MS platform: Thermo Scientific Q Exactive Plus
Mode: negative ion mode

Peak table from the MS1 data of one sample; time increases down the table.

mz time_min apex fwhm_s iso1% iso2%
313.238 13.55 4.0e5 3 - -
307.122 13.55 3.5e5 3 - -
827.213 13.55 2.8e5 3 - -
537.328 13.55 2.7e5 3 30 27
561.328 13.55 1.6e5 3 - -
844.229 13.55 1.5e5 3 - -
458.061 13.55 9.7e4 3 - -
917.248 13.56 3.3e5 3 27 -
526.351 13.56 3.0e5 4 27 -
866.250 13.56 2.4e5 3 - -
276.197 13.56 1.5e5 3 - -
956.243 13.56 1.3e5 4 38 -
934.239 13.56 9.2e4 4 - -
625.344 13.57 6.2e5 4 31 6
664.355 13.57 1.3e5 4 41 -
419.051 13.57 1.2e5 4 - -
661.145 13.58 1.1e6 3 22 3
365.231 13.58 9.4e5 2 21 -
568.458 13.58 4.0e5 2 - -
700.156 13.58 3.4e5 3 27 -
981.245 13.58 1.9e5 3 29 -
930.267 13.58 1.9e5 2 - -
678.135 13.58 1.8e5 3 20 -
891.254 13.58 1.7e5 3 - -
433.218 13.58 1.7e5 2 - -
343.249 13.58 1.5e5 2 - -
397.168 13.58 1.4e5 2 20 -
333.220 13.58 1.4e5 2 - -
382.260 13.58 1.2e5 2 - -
590.440 13.58 1.1e5 2 - -
908.245 13.58 1.0e5 3 - -
541.320 13.59 1.9e5 5 33 -
645.026 13.59 1.6e5 3 19 62
496.311 13.59 1.1e5 7 34 -
413.266 13.59 1.1e5 3 - -
817.577 13.59 9.8e4 8 61 19
582.474 13.59 8.8e4 3 - -
481.299 13.60 4.5e5 7 31 5
538.179 13.60 3.9e5 3 36 14
435.152 13.60 1.3e5 3 - -
